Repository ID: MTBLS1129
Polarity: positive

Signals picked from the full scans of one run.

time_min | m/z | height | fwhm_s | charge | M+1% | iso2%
7.30 | 752.517 | 3.0e3 | 22 | - | - | -
7.31 | 751.413 | 8.6e3 | 3 | - | - | -
7.31 | 265.650 | 5.0e3 | 4 | 2 | 33 | -
7.31 | 536.306 | 2.9e3 | 2 | - | - | -
7.32 | 530.294 | 4.5e3 | 4 | 1 | 23 | -
7.32 | 492.572 | 3.6e3 | 2 | - | - | -
7.32 | 487.248 | 3.2e3 | 3 | - | - | -
7.33 | 355.283 | 1.7e4 | 4 | 1 | 26 | -
7.33 | 245.227 | 1.6e4 | 3 | 1 | 20 | -
7.33 | 319.193 | 7.2e3 | 4 | 1 | 18 | -
7.33 | 423.256 | 5.9e3 | 3 | 1 | 30 | -
7.33 | 393.234 | 3.8e3 | 4 | 1 | 22 | -
7.33 | 534.384 | 2.9e3 | 5 | - | - | -
7.33 | 411.202 | 2.7e3 | 3 | - | - | -
7.34 | 456.225 | 5.5e3 | 3 | 1 | 20 | -
7.34 | 536.408 | 4.5e3 | 3 | - | - | -
7.34 | 374.258 | 4.5e3 | 2 | 2 | 48 | -
7.34 | 189.129 | 4.4e3 | 3 | 2 | 31 | -
7.34 | 460.272 | 3.7e3 | 26 | - | - | -
7.35 | 427.287 | 8.8e3 | 2 | - | - | -
7.35 | 340.395 | 4.3e3 | 4 | - | - | -
7.35 | 508.439 | 4.0e3 | 3 | 1 | 31 | -
7.35 | 206.106 | 3.3e3 | 2 | - | - | -
7.35 | 143.959 | 6.2e3 | 19 | - | - | -
7.35 | 508.430 | 4.1e3 | 3 | - | - | -
7.35 | 280.095 | 3.3e3 | 8 | - | - | -
7.36 | 326.305 | 4.5e3 | 5 | 1 | 23 | -
7.37 | 311.256 | 3.4e3 | 6 | - | - | -
7.37 | 538.344 | 3.2e3 | 4 | - | - | -
7.38 | 552.324 | 4.5e3 | 3 | 1 | 50 | -
7.38 | 337.104 | 4.1e3 | 15 | - | - | -
7.38 | 482.322 | 3.2e3 | 6 | - | - | -
7.38 | 362.238 | 2.9e3 | 29 | - | - | -
7.39 | 142.978 | 7.0e3 | 8 | - | - | -
7.39 | 225.911 | 6.6e3 | 8 | 1 | 17 | -
7.39 | 552.330 | 4.8e3 | 11 | - | - | -
7.39 | 133.063 | 4.0e3 | 71 | - | - | -
7.39 | 305.245 | 3.2e3 | 3 | 1 | 21 | -
7.40 | 361.234 | 1.4e4 | 18 | - | - | -
7.40 | 229.142 | 4.8e3 | 4 | - | - | -
7.40 | 201.976 | 3.6e3 | 45 | - | - | -
7.40 | 284.910 | 2.9e3 | 2 | - | - | -
7.41 | 496.339 | 2.0e4 | 3 | 1 | 22 | -
7.41 | 184.985 | 9.6e3 | 20 | - | - | -
7.41 | 217.104 | 6.6e3 | 18 | - | - | -
7.41 | 516.386 | 2.9e3 | 14 | 1 | 44 | -
7.41 | 735.417 | 1.5e4 | 3 | 1 | 41 | 11
7.41 | 428.335 | 5.4e3 | 29 | - | - | -
7.41 | 186.980 | 4.0e3 | 19 | - | - | -
7.41 | 518.323 | 3.7e3 | 3 | 1 | 29 | -
7.41 | 752.528 | 3.3e3 | 9 | - | - | -
7.41 | 744.559 | 3.3e3 | 4 | - | - | -
7.41 | 751.396 | 2.9e3 | 2 | - | - | -
7.41 | 478.326 | 2.6e3 | 3 | - | - | -
7.42 | 134.116 | 7.1e3 | 29 | - | - | -
7.42 | 472.361 | 4.9e3 | 11 | - | - | -
7.42 | 383.280 | 2.9e3 | 4 | - | - | -
7.43 | 166.102 | 3.2e3 | 3 | - | - | -
7.43 | 284.913 | 2.7e3 | 3 | - | - | -
7.43 | 308.191 | 2.7e3 | 3 | - | - | -
7.43 | 538.384 | 1.3e4 | 3 | 1 | 27 | -
7.44 | 338.340 | 3.4e3 | 8 | - | - | -
7.44 | 470.422 | 2.8e3 | 3 | - | - | -
7.44 | 280.098 | 3.3e3 | 6 | - | - | -
7.45 | 560.375 | 5.7e3 | 4 | 1 | 29 | -
7.45 | 497.152 | 3.1e3 | 5 | 1 | 30 | -
7.46 | 245.151 | 3.7e3 | 3 | - | - | -
7.46 | 293.224 | 1.2e4 | 3 | 1 | 20 | -
7.46 | 435.180 | 1.1e4 | 5 | 1 | 26 | -
7.46 | 717.414 | 8.8e3 | 3 | 1 | 49 | -
7.46 | 725.556 | 7.9e3 | 3 | 1 | 37 | -
7.46 | 413.268 | 7.2e3 | 14 | - | - | -
7.46 | 383.163 | 7.0e3 | 3 | 1 | 26 | -
7.46 | 756.549 | 6.1e3 | 3 | 1 | 32 | -
7.46 | 247.167 | 5.3e3 | 5 | - | - | -
7.46 | 389.171 | 5.2e3 | 2 | - | - | -
7.46 | 452.170 | 4.8e3 | 3 | - | - | -
7.46 | 259.166 | 4.5e3 | 3 | - | - | -
7.46 | 269.227 | 4.0e3 | 3 | - | - | -
7.46 | 419.207 | 3.6e3 | 3 | - | - | -
7.46 | 737.386 | 3.4e3 | 3 | 1 | 43 | -
7.46 | 802.535 | 3.3e3 | 3 | - | - | -
7.46 | 371.186 | 2.7e3 | 2 | - | - | -
7.47 | 518.360 | 1.9e4 | 3 | 1 | 26 | 8
7.47 | 329.573 | 8.2e3 | 2 | - | - | -
7.47 | 453.154 | 4.6e3 | 5 | - | - | -
7.47 | 766.568 | 4.1e3 | 3 | 1 | 38 | 61
7.47 | 382.163 | 4.0e3 | 3 | - | - | -
7.47 | 723.428 | 3.6e3 | 2 | - | - | -
7.47 | 128.061 | 3.6e3 | 2 | - | - | -
7.47 | 540.342 | 3.5e3 | 3 | - | - | -
7.47 | 736.391 | 3.4e3 | 3 | - | - | -
7.47 | 115.053 | 3.3e3 | 4 | - | - | -
7.47 | 410.255 | 3.2e3 | 4 | - | - | -
7.47 | 727.574 | 3.1e3 | 2 | - | - | -
7.47 | 283.203 | 2.8e3 | 3 | - | - | -
7.47 | 467.118 | 2.7e3 | 3 | 1 | 39 | -
7.47 | 419.201 | 3.7e3 | 3 | 1 | 29 | -
7.47 | 357.141 | 3.6e3 | 3 | - | - | -
7.47 | 807.568 | 3.2e3 | 10 | - | - | -
7.47 | 273.183 | 2.7e3 | 3 | - | - | -
7.48 | 480.345 | 2.1e4 | 4 | 1 | 21 | -
7.48 | 502.328 | 4.3e3 | 5 | 1 | 24 | -
7.48 | 522.353 | 3.6e3 | 3 | - | - | -
7.48 | 506.493 | 3.3e3 | 11 | 1 | 39 | -
7.49 | 229.142 | 4.3e3 | 4 | - | - | -
7.49 | 679.416 | 5.4e3 | 3 | 1 | 37 | -
7.49 | 564.401 | 3.0e3 | 4 | - | - | -
7.49 | 284.910 | 2.7e3 | 3 | - | - | -
7.50 | 472.367 | 3.4e3 | 4 | - | - | -
7.51 | 332.336 | 1.3e4 | 3 | - | - | -
7.51 | 280.099 | 7.3e3 | 2 | - | - | -
7.51 | 151.035 | 5.1e3 | 2 | - | - | -
7.51 | 255.947 | 4.9e3 | 3 | - | - | -
7.51 | 382.315 | 4.0e3 | 2 | - | - | -
7.51 | 100.113 | 3.3e3 | 2 | - | - | -
7.51 | 215.092 | 4.5e3 | 66 | - | - | -
7.52 | 256.263 | 1.5e4 | 4 | 1 | 18 | -
7.52 | 546.484 | 8.0e3 | 17 | 1 | 39 | -
7.52 | 225.911 | 5.6e3 | 2 | - | - | -
7.52 | 149.081 | 4.4e3 | 36 | - | - | -
7.52 | 752.531 | 3.9e3 | 4 | - | - | -
7.52 | 355.279 | 2.7e3 | 3 | - | - | -
7.52 | 604.536 | 2.7e3 | 12 | - | - | -
7.52 | 284.913 | 2.8e3 | 2 | - | - | -
7.53 | 381.298 | 4.8e3 | 4 | - | - | -
7.53 | 403.282 | 3.9e3 | 3 | - | - | -
7.54 | 255.232 | 7.8e3 | 3 | - | - | -
7.54 | 378.298 | 6.0e3 | 5 | - | - | -
7.54 | 336.239 | 3.8e3 | 3 | - | - | -
7.54 | 334.204 | 1.2e4 | 3 | 1 | 17 | -
7.54 | 318.227 | 9.3e3 | 3 | 1 | 33 | -
7.54 | 293.179 | 8.1e3 | 3 | 1 | 15 | -
7.54 | 299.193 | 3.0e3 | 3 | - | - | -
7.55 | 219.210 | 2.2e4 | 3 | 1 | 16 | -
7.55 | 238.222 | 1.0e4 | 3 | - | - | -
7.55 | 359.240 | 3.5e3 | 17 | - | - | -
7.56 | 796.543 | 9.0e3 | 3 | 1 | 40 | -
7.56 | 378.184 | 6.8e3 | 2 | 2 | 36 | -
7.56 | 742.775 | 6.3e3 | 2 | - | - | -
7.56 | 473.411 | 1.8e4 | 2 | 1 | 6 | -
7.56 | 159.076 | 1.5e4 | 3 | 1 | 8 | -
7.56 | 377.184 | 1.4e4 | 3 | 2 | 46 | -
7.56 | 753.360 | 9.5e3 | 3 | 1 | 39 | 47
7.56 | 325.138 | 7.6e3 | 3 | 1 | 17 | -
7.56 | 529.254 | 6.7e3 | 3 | 1 | 29 | -
7.56 | 360.210 | 6.2e3 | 3 | 2 | 53 | -
7.56 | 755.492 | 3.9e3 | 3 | - | - | -
7.57 | 804.399 | 1.2e4 | 3 | 1 | 38 | 10
7.57 | 703.448 | 7.8e3 | 3 | 1 | 41 | -
7.57 | 585.318 | 3.9e3 | 3 | 1 | 31 | -
7.57 | 721.556 | 2.8e3 | 2 | - | - | -
7.58 | 757.377 | 5.9e3 | 3 | - | - | -
7.58 | 787.412 | 4.3e3 | 4 | 1 | 40 | -
7.58 | 588.442 | 3.0e3 | 4 | 1 | 36 | 29
7.58 | 118.064 | 1.8e4 | 86 | - | - | -
7.58 | 259.166 | 1.3e4 | 3 | 1 | 17 | -
7.58 | 739.399 | 3.8e3 | 3 | - | - | -
7.58 | 135.116 | 3.3e3 | 5 | - | - | -
7.58 | 575.504 | 3.0e3 | 23 | - | - | -
7.58 | 171.117 | 2.6e3 | 2 | - | - | -
7.59 | 235.169 | 1.4e4 | 3 | 1 | 20 | -
7.59 | 687.386 | 1.3e4 | 3 | 1 | 38 | 40
7.59 | 411.180 | 1.0e4 | 5 | 1 | 26 | -
7.59 | 359.165 | 9.3e3 | 4 | - | - | -
7.59 | 717.683 | 9.0e3 | 2 | - | - | -
7.59 | 207.136 | 7.3e3 | 3 | - | - | -
7.59 | 365.163 | 5.6e3 | 4 | - | - | -
7.59 | 675.431 | 5.2e3 | 3 | 1 | 46 | -
7.59 | 203.178 | 3.9e3 | 3 | - | - | -
7.59 | 249.185 | 3.4e3 | 3 | - | - | -
7.59 | 639.282 | 3.4e3 | 10 | 1 | 35 | -
7.59 | 429.153 | 3.4e3 | 6 | - | - | -
7.59 | 358.164 | 3.3e3 | 3 | - | - | -
7.59 | 601.516 | 3.2e3 | 28 | - | - | -
7.59 | 876.569 | 2.7e3 | 4 | - | - | -
7.59 | 828.550 | 2.2e4 | 3 | - | - | -
7.59 | 583.324 | 1.7e4 | 12 | 1 | 28 | -
7.59 | 669.415 | 1.7e4 | 5 | 1 | 35 | 10
7.59 | 341.303 | 1.6e4 | 14 | 1 | 20 | -
7.59 | 703.573 | 1.6e4 | 31 | 1 | 38 | -
7.59 | 756.550 | 1.3e4 | 3 | 1 | 26 | -
7.59 | 565.313 | 9.4e3 | 14 | - | - | -
7.59 | 605.548 | 9.0e3 | 42 | 1 | 38 | -
7.59 | 627.533 | 8.2e3 | 43 | 1 | 43 | -
7.59 | 705.586 | 5.6e3 | 30 | 1 | 36 | -
7.59 | 417.198 | 5.5e3 | 3 | - | - | -
7.59 | 365.158 | 5.2e3 | 3 | - | - | -
7.59 | 645.297 | 4.9e3 | 17 | 1 | 28 | -
7.59 | 850.553 | 4.2e3 | 3 | 1 | 44 | 30
7.59 | 223.167 | 4.0e3 | 3 | - | - | -
7.59 | 245.227 | 4.0e3 | 3 | - | - | -
7.59 | 469.228 | 4.0e3 | 5 | - | - | -
7.59 | 115.053 | 3.8e3 | 3 | - | - | -
7.59 | 128.061 | 3.8e3 | 3 | - | - | -
7.59 | 177.162 | 3.2e3 | 3 | - | - | -
7.59 | 131.085 | 3.1e3 | 3 | - | - | -
7.59 | 767.568 | 3.0e3 | 2 | - | - | -
7.59 | 428.170 | 2.7e3 | 5 | - | - | -
7.59 | 236.168 | 2.7e3 | 3 | - | - | -
7.60 | 407.256 | 8.4e3 | 10 | 1 | 24 | -
7.60 | 744.575 | 5.7e3 | 2 | - | - | -
7.60 | 592.467 | 3.9e3 | 22 | 1 | 34 | -
7.60 | 813.682 | 3.3e3 | 50 | 1 | 49 | -
7.61 | 502.329 | 6.1e3 | 4 | 1 | 26 | -
7.61 | 633.519 | 4.6e3 | 3 | 1 | 40 | -
7.61 | 218.151 | 2.9e3 | 6 | - | - | -
7.61 | 740.480 | 3.6e3 | 2 | - | - | -
7.62 | 425.286 | 8.1e3 | 3 | 1 | 22 | -
7.62 | 506.493 | 3.0e3 | 11 | - | - | -
7.62 | 383.276 | 4.1e3 | 17 | - | - | -
7.63 | 338.340 | 4.3e3 | 7 | - | - | -
7.63 | 280.095 | 3.7e3 | 5 | - | - | -
7.64 | 229.139 | 4.5e3 | 4 | - | - | -
7.64 | 142.984 | 4.1e3 | 4 | - | - | -
7.64 | 111.091 | 2.7e3 | 4 | - | - | -
7.65 | 428.337 | 5.0e3 | 3 | 1 | 25 | -
7.65 | 229.142 | 4.6e3 | 10 | - | - | -
7.65 | 174.128 | 3.1e3 | 4 | - | - | -
7.66 | 353.229 | 3.9e3 | 3 | - | - | -
7.66 | 225.911 | 3.8e3 | 3 | - | - | -
7.66 | 385.177 | 3.0e3 | 4 | - | - | -
7.66 | 544.379 | 2.8e3 | 3 | - | - | -
7.67 | 506.362 | 6.2e3 | 3 | 1 | 26 | -
7.67 | 552.403 | 3.4e3 | 3 | - | - | -
7.67 | 261.130 | 6.4e3 | 28 | - | - | -
7.68 | 443.214 | 8.2e3 | 3 | - | - | -
7.68 | 406.263 | 6.4e3 | 40 | - | - | -
7.68 | 511.202 | 4.1e3 | 3 | - | - | -
7.68 | 455.167 | 3.4e3 | 4 | - | - | -
7.68 | 437.193 | 9.3e3 | 8 | 1 | 25 | -
7.68 | 574.384 | 6.9e3 | 3 | 1 | 26 | -
7.68 | 812.612 | 5.1e3 | 28 | - | - | -
7.68 | 757.392 | 3.9e3 | 2 | 1 | 40 | -
7.68 | 221.227 | 3.4e3 | 3 | - | - | -
7.68 | 666.472 | 2.9e3 | 28 | - | - | -
7.68 | 236.070 | 2.8e3 | 4 | - | - | -
7.68 | 378.299 | 2.8e3 | 11 | - | - | -
7.69 | 832.581 | 1.2e4 | 3 | - | - | -
7.69 | 447.248 | 1.1e4 | 11 | 1 | 17 | -
7.69 | 344.242 | 1.0e4 | 4 | 1 | 34 | -
7.69 | 603.534 | 9.4e3 | 49 | 1 | 39 | -
7.69 | 854.562 | 7.5e3 | 3 | 1 | 33 | -
7.69 | 824.548 | 7.4e3 | 4 | 1 | 33 | -
7.69 | 792.584 | 7.4e3 | 3 | 1 | 26 | -
7.69 | 614.454 | 6.8e3 | 3 | 1 | 34 | -
7.69 | 175.146 | 6.5e3 | 3 | - | - | -
7.69 | 189.162 | 5.4e3 | 3 | - | - | -
7.69 | 161.132 | 5.2e3 | 3 | - | - | -
7.69 | 577.519 | 5.2e3 | 46 | 1 | 52 | -
7.69 | 836.606 | 5.1e3 | 4 | - | - | -
7.69 | 303.216 | 4.7e3 | 3 | - | - | -
7.69 | 689.403 | 4.7e3 | 3 | 1 | 37 | -
7.69 | 147.116 | 4.5e3 | 3 | - | - | -
7.69 | 207.172 | 4.4e3 | 3 | - | - | -
7.69 | 149.130 | 4.4e3 | 1 | - | - | -
7.69 | 837.676 | 4.3e3 | 3 | - | - | -
7.69 | 163.148 | 4.1e3 | 3 | - | - | -
7.69 | 941.603 | 3.8e3 | 3 | 1 | 63 | 59
7.69 | 259.239 | 3.8e3 | 3 | - | - | -
7.69 | 334.164 | 3.5e3 | 4 | - | - | -
7.69 | 777.519 | 3.4e3 | 3 | - | - | -
7.69 | 599.502 | 3.0e3 | 39 | - | - | -
7.69 | 625.518 | 2.9e3 | 41 | 1 | 43 | -
7.69 | 770.607 | 2.8e3 | 34 | - | - | -
7.69 | 727.569 | 1.9e4 | 3 | 1 | 35 | -
7.69 | 361.234 | 1.8e4 | 53 | 1 | 23 | -
7.69 | 393.199 | 1.7e4 | 3 | 1 | 15 | -
7.69 | 834.593 | 1.6e4 | 3 | - | - | -
7.69 | 768.578 | 1.6e4 | 3 | 1 | 27 | -
7.69 | 546.485 | 1.4e4 | 4 | 1 | 33 | -
7.69 | 707.375 | 1.3e4 | 3 | 1 | 33 | 38
7.69 | 469.228 | 1.3e4 | 3 | 1 | 17 | -
7.69 | 639.387 | 1.2e4 | 3 | 1 | 32 | 44
7.69 | 798.545 | 1.2e4 | 3 | 1 | 28 | -
7.69 | 740.556 | 1.2e4 | 3 | 1 | 59 | 33
7.69 | 876.568 | 1.2e4 | 3 | 1 | 37 | 32
7.69 | 835.662 | 1.1e4 | 3 | - | - | -
7.69 | 335.163 | 1.0e4 | 4 | 1 | 20 | -
7.69 | 495.245 | 9.9e3 | 3 | 1 | 22 | -
7.69 | 360.220 | 9.8e3 | 3 | - | - | -
7.69 | 776.523 | 9.5e3 | 3 | 1 | 32 | -
7.69 | 794.596 | 8.9e3 | 3 | 1 | 35 | 60
7.69 | 818.597 | 5.8e3 | 4 | 1 | 45 | -
7.69 | 833.650 | 5.7e3 | 3 | - | - | -
7.69 | 836.618 | 5.3e3 | 3 | - | - | -
7.69 | 860.613 | 5.2e3 | 3 | 1 | 50 | 24
7.69 | 782.857 | 5.1e3 | 3 | - | - | -
7.69 | 723.495 | 4.9e3 | 4 | - | - | -
7.69 | 193.158 | 4.7e3 | 3 | - | - | -
7.69 | 941.614 | 4.4e3 | 2 | 1 | 55 | 51
7.69 | 775.363 | 4.1e3 | 3 | 1 | 40 | 48
7.69 | 179.142 | 3.8e3 | 3 | - | - | -
7.69 | 739.569 | 3.6e3 | 3 | - | - | -
7.69 | 536.371 | 3.5e3 | 4 | - | - | -
7.69 | 135.116 | 3.2e3 | 4 | - | - | -
7.69 | 867.541 | 3.2e3 | 6 | - | - | -
7.69 | 321.227 | 3.1e3 | 3 | - | - | -
7.69 | 724.515 | 3.0e3 | 7 | - | - | -
7.69 | 365.197 | 3.0e3 | 2 | - | - | -
7.69 | 701.359 | 2.8e3 | 3 | - | - | -
7.69 | 750.513 | 2.8e3 | 3 | - | - | -
7.69 | 622.432 | 2.8e3 | 3 | - | - | -
7.69 | 755.539 | 2.7e3 | 4 | - | - | -
7.69 | 629.550 | 2.7e3 | 13 | - | - | -
7.69 | 558.351 | 2.7e3 | 3 | - | - | -
7.70 | 850.552 | 1.8e4 | 3 | 1 | 38 | 23
7.70 | 461.186 | 1.0e4 | 3 | 1 | 18 | -
7.70 | 341.160 | 6.4e3 | 4 | - | - | -
7.70 | 600.400 | 4.2e3 | 3 | - | - | -
7.70 | 182.961 | 3.9e3 | 64 | - | - | -
7.70 | 896.531 | 3.9e3 | 3 | 1 | 43 | -
7.70 | 640.389 | 3.7e3 | 3 | - | - | -
7.70 | 473.143 | 3.7e3 | 3 | - | - | -
7.70 | 844.524 | 2.7e3 | 4 | - | - | -
7.70 | 234.040 | 8.5e3 | 29 | - | - | -
7.70 | 457.345 | 3.0e3 | 2 | - | - | -
7.71 | 265.250 | 9.2e3 | 3 | 1 | 17 | -
7.71 | 494.317 | 8.1e3 | 30 | - | - | -
7.71 | 282.281 | 6.6e3 | 3 | - | - | -
7.72 | 357.299 | 9.8e3 | 3 | 1 | 26 | -
7.72 | 626.394 | 4.4e3 | 27 | - | - | -
7.72 | 247.241 | 3.3e3 | 2 | - | - | -
7.72 | 429.298 | 7.9e3 | 3 | 1 | 24 | -
7.72 | 713.443 | 4.2e3 | 32 | - | - | -
7.73 | 399.257 | 3.6e3 | 3 | - | - | -
7.73 | 425.211 | 3.3e3 | 8 | - | - | -
7.73 | 649.467 | 3.1e3 | 3 | 1 | 40 | -
7.73 | 421.238 | 3.0e3 | 4 | - | - | -
7.74 | 353.265 | 1.1e4 | 3 | - | - | -
7.74 | 415.235 | 1.1e4 | 3 | 1 | 26 | 7
7.74 | 133.063 | 3.5e3 | 26 | - | - | -
7.74 | 421.234 | 3.0e3 | 32 | - | - | -
7.75 | 218.151 | 3.6e3 | 22 | - | - | -
7.76 | 280.095 | 3.9e3 | 3 | - | - | -
7.77 | 229.142 | 5.4e3 | 2 | - | - | -
7.78 | 460.271 | 3.9e3 | 21 | - | - | -
7.78 | 280.098 | 4.3e3 | 3 | - | - | -
7.78 | 258.133 | 3.2e3 | 4 | - | - | -
7.78 | 548.299 | 3.0e3 | 7 | 1 | 31 | -
7.79 | 492.345 | 5.7e3 | 4 | - | - | -
7.79 | 369.336 | 4.7e3 | 4 | 1 | 25 | -
7.79 | 210.127 | 8.2e3 | 3 | 1 | 16 | -
7.79 | 554.319 | 6.7e3 | 4 | 1 | 27 | -
7.80 | 338.343 | 5.1e3 | 10 | - | - | -
7.80 | 559.135 | 3.0e3 | 2 | 1 | 44 | -
7.80 | 256.263 | 2.7e3 | 4 | - | - | -
7.81 | 584.473 | 2.7e3 | 4 | - | - | -
7.81 | 98.961 | 1.5e4 | 25 | - | - | -
7.81 | 104.106 | 1.0e4 | 7 | - | - | -
7.81 | 331.262 | 9.2e3 | 3 | 1 | 22 | -
7.81 | 445.335 | 4.0e3 | 73 | - | - | -
7.81 | 719.577 | 2.7e3 | 28 | - | - | -
7.82 | 441.252 | 1.3e4 | 3 | 1 | 24 | -
7.82 | 375.225 | 1.1e4 | 3 | - | - | -
7.82 | 247.241 | 9.6e3 | 3 | - | - | -
7.82 | 481.203 | 3.0e3 | 3 | - | - | -
7.83 | 266.254 | 5.2e3 | 4 | - | - | -
7.83 | 383.276 | 4.6e3 | 12 | - | - | -
7.83 | 362.237 | 4.3e3 | 17 | - | - | -
7.83 | 518.360 | 4.2e3 | 4 | - | - | -
7.83 | 540.446 | 3.5e3 | 2 | - | - | -
7.83 | 538.483 | 3.2e3 | 3 | - | - | -
7.84 | 580.335 | 6.7e3 | 4 | - | - | -
7.84 | 100.957 | 5.6e3 | 25 | - | - | -
7.84 | 280.095 | 3.8e3 | 2 | - | - | -
7.84 | 395.350 | 3.6e3 | 4 | 1 | 30 | -
7.85 | 400.304 | 4.1e3 | 93 | - | - | -
7.85 | 69.994 | 2.8e3 | 25 | - | - | -
7.85 | 419.217 | 2.6e3 | 4 | - | - | -
7.85 | 600.400 | 1.6e4 | 3 | 1 | 27 | 7
7.85 | 351.225 | 1.0e4 | 3 | 1 | 20 | -
7.85 | 345.208 | 5.7e3 | 3 | 1 | 24 | -
7.85 | 766.569 | 5.6e3 | 3 | - | - | -
7.85 | 289.254 | 3.9e3 | 2 | 1 | 28 | -
7.85 | 366.186 | 3.5e3 | 3 | - | - | -
7.85 | 583.319 | 3.1e3 | 3 | 1 | 33 | -
7.85 | 727.574 | 2.9e3 | 5 | 1 | 67 | -
7.85 | 415.211 | 2.7e3 | 10 | - | - | -
7.86 | 484.471 | 1.4e4 | 3 | 1 | 30 | -
7.86 | 308.265 | 8.4e3 | 3 | - | - | -
7.87 | 371.100 | 1.0e4 | 2 | 1 | 32 | -
7.87 | 355.070 | 8.2e3 | 3 | 1 | 32 | -
7.87 | 744.570 | 6.6e3 | 21 | - | - | -
7.88 | 167.986 | 3.5e3 | 22 | - | - | -
7.88 | 248.055 | 3.3e3 | 19 | - | - | -
7.88 | 457.352 | 3.0e3 | 4 | 1 | 45 | -
7.88 | 489.361 | 8.2e3 | 78 | - | - | -
7.89 | 165.989 | 8.1e3 | 94 | - | - | -
7.89 | 100.510 | 4.8e3 | 23 | - | - | -
7.90 | 99.512 | 1.1e4 | 23 | - | - | -
7.91 | 280.098 | 4.2e3 | 4 | - | - | -
7.92 | 91.504 | 1.2e4 | 25 | - | - | -
7.92 | 722.510 | 3.5e3 | 31 | - | - | -
7.92 | 516.388 | 5.3e3 | 5 | - | - | -
7.92 | 473.368 | 2.8e3 | 6 | - | - | -
7.93 | 217.104 | 8.8e3 | 34 | - | - | -
7.93 | 91.008 | 2.7e3 | 24 | - | - | -
7.93 | 190.107 | 2.7e3 | 36 | - | - | -
7.93 | 184.986 | 1.6e4 | 24 | - | - | -
